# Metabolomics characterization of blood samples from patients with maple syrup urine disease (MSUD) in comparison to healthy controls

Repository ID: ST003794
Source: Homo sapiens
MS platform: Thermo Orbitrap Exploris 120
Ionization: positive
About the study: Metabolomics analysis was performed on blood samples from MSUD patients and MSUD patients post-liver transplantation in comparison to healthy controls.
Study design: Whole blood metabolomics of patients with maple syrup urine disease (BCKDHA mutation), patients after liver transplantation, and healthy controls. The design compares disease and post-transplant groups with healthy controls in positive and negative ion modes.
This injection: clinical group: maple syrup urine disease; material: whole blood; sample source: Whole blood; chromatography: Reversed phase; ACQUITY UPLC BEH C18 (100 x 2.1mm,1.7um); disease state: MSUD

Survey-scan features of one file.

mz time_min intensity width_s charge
546.353 2.69 9.9e4 11 -
828.552 2.70 5.4e5 8 -
681.484 2.70 1.1e5 8 1
84.286 2.71 4.3e5 1 -
796.526 2.71 3.5e5 31 -
709.515 2.71 2.0e5 11 -
86.729 2.71 2.0e5 16 -
776.521 2.71 1.5e5 6 1
99.056 2.72 4.7e5 1 -
83.061 2.72 4.2e5 1 -
123.079 2.72 2.2e5 1 -
207.124 2.72 1.9e5 97 1
97.076 2.72 1.8e5 1 -
95.061 2.72 1.1e5 1 -
754.538 2.73 5.2e5 18 -
708.512 2.73 4.3e5 12 -
680.481 2.73 2.5e5 9 -
84.398 2.73 2.3e5 46 -
765.527 2.73 1.5e5 17 -
663.454 2.73 1.4e5 11 1
87.177 2.73 8.8e4 35 -
251.185 2.73 1.9e5 80 -
794.606 2.73 1.7e5 45 1
803.540 2.74 1.9e5 14 -
802.536 2.75 3.7e5 12 -
431.352 2.75 2.4e5 10 -
706.539 2.76 9.3e4 49 -
310.310 2.76 9.2e4 5 -
476.410 2.78 9.6e4 9 -
536.166 2.79 1.3e6 9 1
284.295 2.80 1.5e6 6 1
785.589 2.80 1.0e6 53 -
84.286 2.80 4.4e5 1 -
524.371 2.80 3.6e5 34 -
770.062 2.80 1.2e5 30 -
116.107 2.81 3.5e5 79 -
781.054 2.82 1.8e5 34 -
83.061 2.83 7.5e5 1 -
87.092 2.83 7.5e5 1 -
111.092 2.83 5.0e5 1 -
128.118 2.83 4.5e5 1 -
99.056 2.83 3.8e5 1 -
113.108 2.83 3.6e5 1 -
72.081 2.83 2.2e5 6 -
123.079 2.83 1.5e5 1 -
125.107 2.83 1.4e5 1 -
142.134 2.83 9.6e4 1 -
84.286 2.83 4.1e5 3 -
525.375 2.83 1.1e5 25 -
80.037 2.86 4.9e5 79 -
490.384 2.87 9.5e4 5 2
84.286 2.87 3.4e5 4 -
128.118 2.89 1.3e5 1 -
97.076 2.89 1.2e5 2 -
101.071 2.91 1.4e6 14 -
128.118 2.94 1.6e5 2 -
97.076 2.94 1.0e5 1 -
84.286 2.96 3.5e5 2 -
69.045 2.97 8.4e5 48 -
83.061 2.98 5.5e5 1 -
87.092 2.98 5.0e5 1 -
99.056 2.98 3.0e5 1 -
97.076 2.98 2.9e5 2 -
111.092 2.98 2.8e5 1 -
128.118 2.98 2.6e5 2 -
113.108 2.98 1.9e5 1 -
123.079 2.98 1.3e5 1 -
84.081 2.98 1.1e5 2 -
125.107 2.98 9.2e4 2 -
429.373 2.99 1.2e5 9 -
86.953 2.99 1.1e5 15 -
103.132 2.99 5.4e5 2 -
519.405 2.99 1.6e5 5 -
519.907 3.01 9.4e4 5 2
207.159 3.03 2.5e5 82 -
832.586 3.05 3.7e5 35 1
84.286 3.05 3.4e5 4 -
752.521 3.05 1.1e5 15 1
103.131 3.06 6.4e5 5 -
116.144 3.07 6.1e5 62 -
84.286 3.09 3.3e5 4 -
123.092 3.09 1.6e5 86 -
844.526 3.09 1.4e5 11 1
199.126 3.12 1.3e5 68 -
101.071 3.13 1.4e6 3 -
116.144 3.13 5.1e5 2 -
828.552 3.14 7.5e5 19 1
84.286 3.14 3.1e5 1 -
89.619 3.14 2.3e5 24 -
768.554 3.14 2.1e5 26 -
89.731 3.14 1.0e5 19 -
730.539 3.15 5.4e5 26 1
548.426 3.15 1.6e5 5 2
98.512 3.15 9.6e4 6 -
182.985 3.15 2.4e5 9 -
188.958 3.15 1.3e5 42 -
110.020 3.17 2.5e5 12 -
101.071 3.17 1.5e6 1 -
69.045 3.17 8.4e5 5 -
401.341 3.17 1.8e5 6 1
